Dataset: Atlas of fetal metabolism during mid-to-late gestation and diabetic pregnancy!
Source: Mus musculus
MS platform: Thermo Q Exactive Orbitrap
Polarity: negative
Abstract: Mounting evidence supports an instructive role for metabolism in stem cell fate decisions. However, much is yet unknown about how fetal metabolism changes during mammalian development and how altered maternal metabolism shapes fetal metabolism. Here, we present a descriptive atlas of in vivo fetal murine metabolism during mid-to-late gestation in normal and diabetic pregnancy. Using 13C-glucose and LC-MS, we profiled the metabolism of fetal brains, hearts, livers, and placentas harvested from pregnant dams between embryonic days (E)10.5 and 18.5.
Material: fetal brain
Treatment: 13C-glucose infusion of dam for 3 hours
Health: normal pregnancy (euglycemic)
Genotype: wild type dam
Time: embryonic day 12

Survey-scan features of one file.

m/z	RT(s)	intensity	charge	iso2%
115.015	553	4.5e4	-	-
96.993	553	4.4e4	-	-
389.014	553	3.2e4	-	-
152.925	553	2.7e4	-	-
182.946	553	2.6e4	-	-
91.029	553	2.5e4	-	-
314.891	553	1.6e4	-	-
380.020	556	2.4e5	-	-
480.979	556	2.2e5	1	-
303.011	556	1.7e5	-	-
348.023	556	8.9e4	-	-
118.950	556	7.9e4	-	-
502.948	556	7.2e4	-	-
306.021	556	6.8e4	-	-
305.017	556	6.6e4	-	-
304.014	556	6.3e4	-	-
484.014	556	5.8e4	-	-
250.970	556	5.2e4	-	-
406.031	556	4.2e4	-	-
402.966	556	3.9e4	-	-
425.036	556	3.2e4	-	-
96.980	556	2.9e4	-	-
184.931	556	2.3e4	-	-
316.013	560	1.9e5	-	-
242.032	560	1.7e5	-	-
319.042	560	1.0e5	-	-
535.034	560	8.5e4	-	-
146.008	560	8.3e4	-	-
236.986	560	2.1e4	-	-
289.114	563	2.1e5	1	12
422.024	563	1.5e5	-	-
368.998	563	1.0e5	-	-
182.011	563	1.0e5	-	-
326.972	563	8.1e4	-	-
228.995	563	6.2e4	-	-
120.512	563	5.0e4	-	-
182.937	563	4.9e4	-	-
522.037	563	4.5e4	-	-
663.021	563	4.4e4	-	-
346.946	563	4.4e4	-	-
226.001	563	4.4e4	-	-
135.069	563	4.3e4	-	-
183.028	563	4.1e4	-	-
190.950	563	4.0e4	-	-
328.935	563	4.0e4	-	-
136.960	563	3.9e4	-	-
426.911	563	2.7e4	-	-
321.048	563	2.4e4	-	-
184.000	566	1.3e5	-	-
285.029	566	1.1e5	-	-
283.022	566	8.8e4	-	-
283.524	566	7.8e4	2	-
587.027	566	5.3e4	-	-
181.013	566	5.2e4	-	-
576.080	566	3.9e4	-	-
307.149	566	3.7e4	-	-
284.527	566	3.6e4	-	-
206.980	566	3.5e4	-	-
196.011	566	3.2e4	-	-
258.976	566	2.8e4	-	-
425.078	569	1.4e5	-	-
392.989	569	1.3e5	-	-
183.003	569	1.1e5	-	-
723.908	569	6.8e4	-	-
371.945	569	6.1e4	-	-
391.024	569	5.0e4	-	-
491.044	569	4.6e4	-	-
178.902	569	4.4e4	-	-
219.976	569	4.2e4	-	-
196.990	569	4.0e4	-	-
294.046	569	4.0e4	-	-
149.985	569	3.2e4	-	-
314.036	569	3.0e4	-	-
374.001	569	2.9e4	-	-
236.172	569	1.8e4	-	-
241.010	572	1.4e5	-	-
139.013	572	1.2e5	-	-
79.955	572	1.1e5	-	-
152.984	572	8.9e4	-	-
196.000	572	6.9e4	-	-
536.066	572	6.9e4	-	-
196.022	572	6.3e4	-	-
176.018	572	6.3e4	-	-
546.499	572	4.8e4	2	-
106.979	572	4.0e4	-	-
97.491	572	3.9e4	-	-
207.047	572	3.6e4	-	-
310.986	572	2.0e4	-	-
278.247	572	1.7e4	-	-
625.930	575	2.3e5	1	23
90.970	575	2.2e5	-	-
532.972	575	1.8e5	1	17
264.979	575	1.6e5	2	-
545.965	575	1.6e5	1	17
276.979	575	1.5e5	2	-
543.932	575	1.4e5	-	-
284.977	575	1.4e5	2	-
565.958	575	1.3e5	2	-
158.923	575	1.0e5	-	-
429.030	575	8.1e4	1	-
770.467	575	7.2e4	2	-
392.901	575	6.5e4	-	-
431.037	575	5.2e4	-	-
126.497	575	4.6e4	-	-
559.903	575	4.2e4	-	-
323.027	575	3.6e4	-	-
312.462	575	3.4e4	-	-
104.034	575	3.2e4	-	-
505.683	575	3.0e4	-	-
158.918	575	2.7e4	-	-
717.072	575	2.4e4	-	-
626.436	575	1.9e4	-	-
177.041	579	1.6e5	-	-
570.960	579	1.5e5	1	-
528.456	579	1.5e5	1	-
265.983	579	1.4e5	-	-
505.946	579	1.1e5	-	-
408.009	579	1.0e5	1	-
505.954	579	8.6e4	-	-
135.023	579	8.1e4	-	-
135.045	579	7.2e4	-	-
135.024	579	7.2e4	-	-
407.007	579	7.1e4	-	-
456.019	579	6.4e4	-	-
524.958	579	6.1e4	-	-
500.969	579	5.9e4	-	-
346.054	579	4.7e4	-	-
134.959	579	4.4e4	-	-
535.945	579	4.3e4	2	-
260.858	579	4.2e4	-	-
465.473	579	4.1e4	2	-
273.012	579	4.1e4	-	-
830.442	579	3.3e4	2	-
587.976	579	2.8e4	-	-
561.942	579	2.4e4	-	-
184.951	579	2.3e4	-	-
141.090	579	2.1e4	-	-
211.000	579	2.0e4	-	-
254.990	582	1.8e5	-	-
282.027	582	8.5e4	-	-
576.945	582	7.7e4	2	-
467.042	582	6.9e4	1	-
781.453	582	6.4e4	2	-
178.044	582	5.3e4	-	-
318.999	582	5.1e4	-	-
505.854	582	4.7e4	-	-
506.103	582	4.5e4	-	-
766.014	582	4.4e4	-	-
295.023	582	4.3e4	-	-
230.995	582	4.1e4	-	-
583.962	582	3.5e4	-	-
317.097	582	2.7e4	-	-
155.106	582	1.7e4	-	-
356.998	585	1.3e5	1	21
742.065	585	9.3e4	1	-
135.011	585	9.1e4	-	-
308.977	585	5.8e4	-	-
373.098	585	5.8e4	-	-
134.986	585	4.9e4	-	-
374.553	585	3.2e4	-	-
538.946	585	3.2e4	1	-
360.007	585	3.0e4	-	-
309.505	585	2.7e4	-	-
182.929	585	2.6e4	-	-
363.018	585	2.6e4	-	-
584.934	585	2.2e4	-	-
645.920	585	1.6e4	-	-
237.133	585	1.4e4	-	-
549.935	588	1.1e5	1	17
313.033	588	8.2e4	-	-
182.934	588	6.9e4	-	-
349.052	588	4.9e4	-	-
198.987	588	4.0e4	-	-
275.087	588	3.9e4	-	-
641.909	588	3.0e4	-	-
235.044	588	2.8e4	-	-
381.983	588	2.6e4	-	-
750.114	588	2.6e4	-	-
139.005	588	2.2e4	-	-
748.051	588	2.2e4	-	-
269.247	588	1.4e4	-	-
126.029	588	1.4e4	-	-
274.140	591	1.4e5	-	-
500.080	591	1.3e5	-	-
407.051	591	6.1e4	-	-
647.913	591	6.0e4	1	-
302.145	591	4.5e4	-	-
149.007	591	3.8e4	-	-
254.033	591	3.1e4	-	-
587.934	591	3.0e4	-	-
396.015	591	2.5e4	-	-
136.013	591	2.4e4	-	-
565.913	591	1.8e4	-	-
237.090	591	1.7e4	-	-
246.960	591	1.7e4	-	-
745.891	591	1.5e4	-	-
511.102	594	1.0e5	-	-
393.006	594	9.9e4	1	-
118.997	594	8.4e4	-	-
563.110	594	5.7e4	-	-
289.993	594	5.1e4	-	-
225.014	594	2.3e4	-	-
339.034	594	2.2e4	-	-
145.012	594	2.1e4	-	-
272.043	594	2.0e4	-	-
307.006	594	1.6e4	-	-
492.084	597	9.6e4	-	-
325.063	597	8.8e4	-	-
607.171	597	8.8e4	-	-
130.031	597	8.7e4	-	-
288.082	597	8.3e4	-	-
461.025	597	7.2e4	-	-
216.927	597	6.0e4	-	-
282.961	597	4.4e4	-	-
443.014	597	4.2e4	-	-
262.962	597	4.0e4	-	-
154.973	597	3.8e4	-	-
423.040	597	3.7e4	-	-
136.960	597	3.6e4	-	-
459.063	597	3.6e4	-	-
495.108	597	3.3e4	-	-
263.041	597	2.5e4	-	-
475.085	597	2.0e4	-	-
250.035	597	1.8e4	-	-
116.927	597	1.7e4	-	-
331.070	597	1.2e4	-	-
187.994	601	1.9e5	-	-
330.021	601	1.8e5	-	-
168.979	601	7.4e4	-	-
516.084	601	4.5e4	-	-
94.991	601	4.4e4	-	-
182.008	601	3.8e4	-	-
158.942	601	3.7e4	-	-
198.916	601	1.7e4	-	-
314.904	601	1.6e4	-	-
211.995	604	2.1e5	-	-
338.064	604	1.6e5	-	-
505.074	604	6.7e4	-	-
580.539	604	4.2e4	-	-
195.006	604	3.6e4	-	-
618.536	604	3.6e4	2	-
226.940	604	2.1e4	-	-
269.211	604	1.4e4	-	-
233.101	604	1.1e4	-	-
361.149	604	1.1e4	-	-
200.985	607	2.1e5	1	-
236.022	607	2.0e5	-	-
289.066	607	1.5e5	-	-
731.098	607	1.3e5	-	-
569.548	607	1.1e5	2	-
313.002	607	7.5e4	-	-
182.990	607	5.9e4	-	-
271.056	607	4.0e4	-	-
203.972	607	2.7e4	-	-
182.995	607	2.7e4	-	-
753.079	607	2.6e4	-	-
610.959	607	2.2e4	-	-
747.066	607	2.1e4	-	-
829.074	607	1.9e4	-	-
100.986	607	1.9e4	-	-
112.998	607	1.2e4	-	-
306.065	610	2.3e5	2	-
667.061	610	2.3e5	1	48
917.216	610	8.8e4	-	-
182.954	610	7.8e4	-	-
333.027	610	7.2e4	-	-
182.956	610	6.4e4	-	-
655.106	610	6.3e4	1	-
380.013	610	6.2e4	-	-
649.093	610	5.9e4	1	25
307.150	610	4.4e4	-	-
822.229	610	4.2e4	1	-
966.204	610	4.2e4	2	-
622.125	610	3.9e4	-	-
393.077	610	3.8e4	-	-
152.787	610	3.6e4	-	-
318.092	610	3.2e4	-	-
203.042	610	3.2e4	-	-
630.116	610	2.8e4	-	-
70.348	610	2.3e4	-	-
184.951	610	2.3e4	-	-
876.625	610	2.0e4	-	-
312.006	610	1.8e4	-	-
223.008	610	1.5e4	-	-
174.039	610	1.5e4	-	-
221.117	610	1.3e4	-	-
221.181	610	1.1e4	-	-
126.054	610	9.7e3	-	-
320.060	614	1.1e5	1	28
254.980	614	7.3e4	-	-
610.985	614	4.4e4	-	-
88.989	614	3.8e4	-	-
156.003	614	3.4e4	-	-
205.033	614	3.4e4	-	-
293.532	614	3.3e4	-	-
306.572	614	3.3e4	-	-
152.533	614	2.7e4	-	-
334.024	614	2.5e4	-	-
304.059	614	2.2e4	-	-
641.105	614	2.0e4	-	-
807.092	614	1.7e4	-	-
163.060	614	1.1e4	-	-
744.080	617	1.9e5	1	10
588.071	617	1.8e5	1	10
353.003	617	1.6e5	-	-
371.536	617	1.6e5	2	-
209.974	617	9.5e4	-	-
356.385	617	9.2e4	3	-
110.968	617	7.7e4	-	-
270.938	617	7.0e4	-	-
714.240	617	6.7e4	1	-
88.996	617	6.6e4	-	-
554.120	617	5.0e4	-	-
287.952	617	5.0e4	-	-
89.009	617	4.8e4	-	-
132.993	617	4.6e4	-	-
262.952	617	4.1e4	-	-
220.938	617	4.0e4	-	-
267.037	617	3.9e4	-	-
175.997	617	3.1e4	-	-
366.925	617	3.0e4	-	-
88.964	617	2.8e4	-	-
274.980	617	2.7e4	-	-
182.977	617	2.0e4	-	-
348.914	617	2.0e4	-	-
169.121	617	1.7e4	-	-
591.082	617	1.6e4	-	-
138.986	617	1.5e4	-	-
269.247	617	1.2e4	-	-
185.117	617	1.2e4	-	-
198.003	617	1.1e4	-	-
201.075	617	1.0e4	-	-
288.948	620	1.8e5	-	-
610.110	620	1.8e5	-	-
186.963	620	1.5e5	-	-
201.134	620	1.3e5	-	-
200.964	620	1.1e5	-	-
304.551	620	6.5e4	-	-
465.979	620	4.9e4	-	-
228.920	620	3.5e4	-	-
128.966	620	2.9e4	-	-
208.945	620	2.7e4	-	-
243.471	620	2.4e4	-	-
300.074	620	2.3e4	-	-
116.981	620	2.0e4	-	-
267.288	620	1.9e4	-	-
289.948	620	1.9e4	-	-
733.092	620	1.9e4	-	-
150.961	620	1.3e4	-	-
261.071	623	2.2e5	1	-
246.060	623	9.1e4	-	-
208.936	623	8.4e4	-	-
711.113	623	4.9e4	-	-
300.038	623	3.7e4	-	-
88.976	623	3.6e4	-	-
123.900	623	1.4e4	-	-
118.940	626	2.4e5	-	-
169.983	626	1.4e5	-	-
247.056	626	1.0e5	-	-
344.027	626	1.0e5	-	-
308.046	626	8.9e4	-	-
395.085	626	6.6e4	-	-
136.938	626	3.7e4	-	-
152.916	626	3.1e4	-	-
229.045	626	2.7e4	-	-
182.946	626	2.5e4	-	-
603.953	626	1.9e4	-	-
180.980	626	1.8e4	-	-
377.010	626	1.1e4	-	-
267.951	630	1.5e5	-	-
282.952	630	1.4e5	1	-
270.924	630	1.2e5	-	-
195.925	630	1.1e5	-	-
196.930	630	1.1e5	-	-
306.996	630	7.0e4	-	-
216.917	630	7.0e4	-	-
252.913	630	6.2e4	-	-
176.925	630	6.1e4	-	-
158.933	630	5.7e4	-	-
97.958	630	5.1e4	-	-
176.915	630	4.6e4	-	-
272.913	630	3.9e4	-	-
254.902	630	3.8e4	-	-
285.962	630	3.7e4	-	-
304.980	630	3.6e4	-	-
348.901	630	2.5e4	-	-
182.980	630	2.2e4	-	-
134.914	630	2.0e4	-	-
238.899	630	1.9e4	-	-
254.990	633	8.2e4	-	-
352.957	633	7.6e4	-	-
275.016	633	4.6e4	-	-
194.917	633	4.4e4	-	-
370.967	633	4.3e4	-	-
96.948	633	4.0e4	-	-
273.000	633	3.3e4	-	-
78.957	637	2.4e5	-	-
505.431	637	5.1e4	1	-
542.927	637	4.8e4	1	-
586.057	637	4.6e4	-	-
